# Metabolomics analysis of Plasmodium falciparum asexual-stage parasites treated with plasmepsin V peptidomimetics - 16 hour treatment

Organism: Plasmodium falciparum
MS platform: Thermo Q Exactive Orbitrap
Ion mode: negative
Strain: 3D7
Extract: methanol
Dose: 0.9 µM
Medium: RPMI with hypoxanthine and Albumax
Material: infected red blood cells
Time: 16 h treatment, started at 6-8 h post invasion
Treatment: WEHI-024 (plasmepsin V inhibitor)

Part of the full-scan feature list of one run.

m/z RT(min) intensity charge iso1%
199.805 13.72 6.3e5 - -
96.970 13.74 5.8e6 - -
98.967 13.74 2.3e6 - -
96.970 13.80 8.2e6 - -
217.048 13.84 3.0e7 1 7
165.041 13.84 1.2e6 1 6
96.970 13.90 1.2e7 1 1
471.105 13.91 5.1e5 1 19
332.697 13.93 5.0e5 - -
373.209 13.93 3.8e5 1 22
184.832 13.95 4.3e5 - -
275.054 13.98 2.7e6 1 10
258.764 13.98 4.6e5 - -
334.694 13.98 4.5e5 - -
98.967 13.99 5.5e6 1 2
263.134 13.99 6.9e5 1 15
96.970 14.01 1.3e7 - -
108.902 14.01 2.1e6 - -
245.078 14.01 8.5e5 1 10
110.899 14.03 1.5e6 - -
191.056 14.03 3.9e5 - -
261.137 14.07 1.8e6 1 14
136.923 14.07 4.6e5 - -
487.306 14.09 1.1e7 1 27
713.476 14.09 4.0e6 1 41
215.033 14.10 6.1e7 1 7
130.051 14.10 1.4e6 1 8
134.926 14.10 1.1e6 - -
90.936 14.10 6.5e5 - -
275.088 14.10 5.6e5 - -
166.039 14.12 4.1e5 - -
215.054 14.14 5.1e5 - -
215.050 14.14 4.1e5 - -
134.895 14.15 6.6e5 - -
417.965 14.15 4.6e5 1 15
272.089 14.15 4.4e5 1 15
88.040 14.17 9.5e5 - -
89.024 14.18 7.6e5 - -
380.009 14.18 5.6e5 1 14
306.077 14.20 2.7e7 1 11
203.995 14.21 5.1e5 - -
344.033 14.23 2.9e6 1 14
130.062 14.23 2.7e6 1 6
88.040 14.23 1.2e6 1 7
152.535 14.23 9.7e5 - -
95.986 14.24 5.0e5 - -
310.127 14.24 4.4e5 - -
168.018 14.28 8.6e5 1 5
230.018 14.28 6.1e5 - -
298.115 14.34 2.5e6 1 13
118.051 14.35 1.9e6 1 5
154.062 14.37 3.3e6 1 7
334.126 14.37 6.3e5 1 17
244.059 14.39 1.9e6 1 7
182.059 14.39 7.2e5 1 5
89.024 14.58 1.1e6 - -
247.094 14.58 5.7e5 1 14
95.986 14.59 8.6e5 - -
239.968 14.62 1.3e6 1 6
283.958 14.62 6.1e5 - -
146.046 14.64 2.3e7 1 5
184.002 14.64 5.8e6 1 6
364.065 14.64 8.1e5 1 12
128.035 14.65 1.4e6 1 7
89.024 14.65 1.3e6 1 4
321.914 14.65 1.0e6 - -
739.499 14.67 5.7e5 - -
367.105 14.67 4.3e5 1 14
101.024 14.69 7.7e5 1 7
170.970 14.69 3.6e5 - -
179.056 14.70 4.0e6 1 7
161.046 14.70 9.5e5 - -
359.120 14.70 6.3e5 1 16
261.002 14.70 5.7e5 - -
217.012 14.72 7.3e5 1 8
113.024 14.73 1.1e6 1 6
143.035 14.73 6.7e5 - -
397.075 14.73 3.6e5 1 17
101.024 14.75 8.1e5 - -
119.035 14.75 8.1e5 - -
156.991 14.75 7.3e5 1 4
168.991 14.75 4.3e5 1 6
325.125 14.76 9.5e6 1 14
158.970 14.76 9.5e5 1 6
145.062 14.83 3.3e7 1 6
183.018 14.83 6.3e6 1 5
245.018 14.83 2.4e6 1 7
238.984 14.83 1.8e6 1 5
513.329 14.83 1.7e6 - -
127.051 14.83 1.3e6 1 6
329.087 14.83 4.9e5 1 13
320.930 14.84 1.6e6 1 8
282.974 14.84 1.5e6 1 8
420.886 14.84 5.9e5 1 9
382.930 14.86 4.5e5 1 14
451.329 14.89 4.0e6 1 27
95.986 14.94 1.9e6 - -
132.030 14.98 4.5e6 1 5
171.007 14.98 2.2e6 1 5
169.986 14.98 1.5e6 1 6
208.962 14.98 6.2e5 - -
307.898 15.00 5.1e5 - -
429.058 15.01 6.4e5 1 15
225.953 15.01 5.5e5 - -
131.046 15.17 5.2e6 1 4
169.002 15.17 1.4e6 1 5
224.969 15.17 6.5e5 1 5
268.958 15.17 5.2e5 - -
231.003 15.19 8.3e5 1 4
306.914 15.19 6.8e5 1 11
113.036 15.20 4.7e5 - -
606.075 15.25 4.2e5 1 20
124.007 15.27 4.2e5 - -
95.986 15.30 1.8e6 - -
177.931 15.31 5.4e5 - -
376.771 15.33 9.9e5 - -
476.728 15.33 4.5e5 - -
574.686 15.35 5.5e5 - -
426.022 15.35 4.7e5 - -
95.986 15.36 2.1e6 - -
259.022 15.36 1.0e6 1 8
261.038 15.36 3.6e5 - -
294.826 15.38 1.0e6 - -
242.895 15.38 3.7e5 - -
160.949 15.39 2.0e7 - -
436.774 15.39 3.5e6 1 7
398.818 15.39 2.3e6 1 6
347.040 15.39 1.5e6 1 13
638.686 15.39 4.8e5 - -
384.996 15.39 4.6e5 1 15
538.728 15.41 6.5e5 - -
674.644 15.41 5.5e5 - -
262.903 15.41 5.1e5 - -
338.816 15.44 2.0e6 - -
612.643 15.44 4.1e5 1 16
220.887 15.46 4.2e5 - -
116.960 15.47 2.5e7 - -
298.862 15.47 3.6e6 - -
260.906 15.47 3.1e6 1 5
172.926 15.47 9.9e5 - -
360.862 15.47 6.0e5 - -
154.916 15.49 9.7e6 - -
198.905 15.49 7.8e6 - -
156.914 15.49 1.4e6 - -
200.903 15.49 1.1e6 - -
400.816 15.49 7.3e5 - -
498.774 15.49 7.1e5 - -
168.991 15.50 4.8e5 - -
236.861 15.52 2.3e7 1 3
336.818 15.52 6.8e6 - -
292.828 15.52 3.3e6 1 3
139.976 15.52 1.9e6 - -
438.772 15.52 1.4e6 - -
254.873 15.52 1.3e6 - -
474.729 15.52 1.0e6 - -
677.499 15.52 1.0e6 - -
430.740 15.52 9.3e5 1 7
636.688 15.52 8.2e5 - -
161.953 15.52 5.7e5 - -
598.731 15.52 4.3e5 - -
218.914 15.52 4.2e5 - -
514.683 15.52 4.1e5 - -
216.916 15.54 2.9e6 - -
374.773 15.54 2.7e6 - -
536.730 15.54 1.4e6 1 15
229.083 15.54 8.4e5 - -
512.685 15.54 8.3e5 - -
117.019 15.55 3.6e5 - -
147.030 15.60 3.5e6 1 6
129.019 15.62 4.8e5 - -
162.948 15.63 1.6e6 - -
300.860 15.63 7.7e5 - -
203.992 15.63 4.1e5 - -
104.035 15.68 1.9e6 1 4
678.502 15.73 4.5e5 1 26
118.958 15.76 1.9e6 - -
96.970 15.87 8.6e5 - -
95.986 15.89 1.6e6 - -
95.986 15.98 1.4e6 - -
410.748 15.98 4.6e5 - -
472.750 16.01 5.5e5 - -
328.804 16.03 7.1e5 - -
96.970 16.04 8.9e6 - -
190.892 16.04 5.0e6 - -
272.838 16.04 4.1e6 - -
196.926 16.04 3.7e6 - -
134.926 16.04 2.6e6 - -
234.882 16.04 1.2e6 - -
152.936 16.04 1.2e6 - -
274.836 16.04 9.1e5 - -
192.890 16.04 7.3e5 - -
225.161 16.06 3.4e6 - -
194.947 16.06 1.5e6 - -
308.814 16.06 1.4e6 - -
252.848 16.06 1.4e6 - -
372.794 16.06 1.3e6 1 3
176.936 16.06 6.9e5 - -
408.770 16.06 5.3e5 - -
232.902 16.08 2.1e6 - -
226.165 16.14 4.6e5 - -
145.014 16.19 1.1e6 1 6
259.022 16.28 4.0e5 1 11
96.970 16.32 2.7e6 - -
133.014 16.53 1.5e7 1 4
115.004 16.56 7.7e5 1 4
565.048 16.66 7.9e5 1 18
96.970 16.79 9.0e5 - -
259.023 17.00 1.4e6 1 8
179.056 17.04 2.7e6 1 7
132.030 17.27 1.1e6 1 4
175.036 17.30 2.7e6 1 6
338.067 17.37 9.5e5 1 13
611.146 17.47 2.5e6 1 26
649.101 17.47 3.8e5 1 28
305.069 17.48 4.0e5 2 30
514.329 17.50 8.5e5 1 27
487.306 17.50 4.6e5 1 28
184.986 17.60 3.6e5 - -
172.917 17.75 6.4e5 1 2
96.970 17.77 5.7e5 - -
96.970 18.10 4.9e5 - -
96.960 18.32 4.9e5 - -
96.960 18.57 1.4e6 - -
354.062 18.61 3.5e6 1 13
549.296 18.64 1.4e6 1 28
96.960 18.66 2.0e6 - -
194.928 18.69 1.7e6 - -
216.909 18.72 4.0e5 - -
152.918 18.74 6.3e5 - -
90.971 19.13 4.7e5 - -
90.971 19.24 4.9e5 - -
90.971 19.41 5.4e5 - -
90.971 19.93 5.3e5 - -
90.971 20.08 6.1e5 - -
152.927 20.08 4.5e5 - -
90.971 20.25 6.2e5 - -
90.971 20.42 6.2e5 - -
90.971 20.52 6.5e5 - -
90.971 20.57 6.9e5 - -
90.971 20.75 7.1e5 - -
90.971 21.03 6.9e5 - -
256.891 21.16 4.6e5 - -
90.971 21.18 7.3e5 - -
90.971 21.42 7.6e5 - -
90.971 21.50 7.4e5 - -
90.971 21.60 8.1e5 - -
90.971 21.67 7.9e5 - -
238.908 21.76 3.9e5 - -
229.888 21.81 4.2e5 - -
90.971 21.97 7.3e5 - -
205.051 22.02 6.0e5 1 6
131.083 22.03 5.5e5 1 6
238.892 22.10 1.0e6 - -
90.971 22.45 7.9e5 - -
219.067 22.65 4.0e5 1 6
90.971 22.70 7.4e5 - -
90.971 22.88 7.4e5 - -
90.971 22.98 7.4e5 - -
90.971 23.17 7.7e5 - -
90.971 23.46 8.1e5 - -
90.971 23.56 8.1e5 - -
173.105 24.08 3.0e6 1 7
229.062 24.08 6.2e5 1 7
90.971 25.26 9.5e5 - -
90.971 25.37 9.2e5 - -
90.971 26.14 1.0e6 - -
90.971 26.23 9.9e5 - -
90.971 26.59 9.9e5 - -
190.919 26.59 8.2e5 - -
229.888 26.67 6.7e5 - -
90.971 26.72 9.9e5 - -
164.940 26.72 6.8e5 - -
238.908 26.72 5.4e5 - -
249.884 27.08 3.8e5 - -
90.971 27.12 9.1e5 - -
256.891 27.15 5.7e5 - -
232.896 27.17 3.9e5 - -
252.892 27.21 3.6e5 1 6
222.915 27.27 7.3e5 1 3
90.971 27.27 7.2e5 - -
235.905 27.27 3.9e5 1 4
156.943 27.29 1.1e6 - -
255.901 27.29 3.9e5 - -
288.887 27.31 4.6e5 - -
394.851 27.34 4.9e5 1 6
328.879 27.34 4.3e5 1 5
100.986 27.36 1.5e6 - -
291.895 27.36 4.4e5 - -
293.176 27.46 8.6e5 1 18
94.981 27.48 3.6e5 - -
94.981 27.53 5.1e5 - -
277.145 27.64 8.9e5 1 16
94.980 27.64 6.8e5 - -
347.886 27.64 6.1e5 - -
207.139 27.64 5.9e5 1 12
367.882 27.64 4.1e5 - -
94.981 27.72 1.0e6 - -
166.054 27.73 1.2e6 1 7
288.157 27.73 4.7e5 - -
182.010 27.79 3.6e5 - -
224.166 27.84 3.9e5 - -
235.170 27.84 3.7e5 1 23
490.306 27.85 3.6e5 - -
261.137 27.89 4.1e5 - -
569.266 27.92 5.4e5 1 48
225.161 27.93 3.4e7 1 13
311.169 27.95 3.0e6 1 20
325.184 27.95 2.5e6 1 24
339.200 27.95 1.3e6 - -
777.523 27.95 3.9e5 1 43
487.306 27.96 3.4e6 1 27
451.329 27.99 4.1e7 1 27
473.311 27.99 3.0e6 1 32
255.233 27.99 7.6e5 - -
495.292 27.99 6.2e5 - -
513.329 28.01 2.7e7 1 50
535.311 28.01 1.2e6 - -
297.153 28.01 8.8e5 - -
763.504 28.01 5.2e5 1 41
699.480 28.02 1.4e6 - -
783.464 28.02 4.5e5 1 53
557.294 28.04 4.8e5 - -
227.167 28.07 3.8e5 - -
213.186 28.08 5.7e5 - -
677.499 28.13 1.5e7 - -
679.505 28.13 1.7e6 1 17
248.080 28.13 5.1e5 - -
739.499 28.15 1.6e7 1 45
761.482 28.15 1.9e6 - -
391.285 28.15 7.9e5 1 25
700.483 28.15 6.6e5 - -
243.197 28.15 3.7e5 - -
536.315 28.18 4.1e5 - -
678.502 28.19 6.2e6 - -
762.485 28.21 8.3e5 - -
516.332 28.24 6.0e5 1 15
109.004 28.24 3.7e5 - -
114.936 28.27 5.2e5 - -
135.945 28.28 3.7e5 - -
213.115 28.53 6.5e5 - -
258.052 28.91 5.0e5 - -
109.004 28.91 3.7e5 - -
109.004 29.17 3.7e5 - -
109.004 30.05 4.6e5 - -
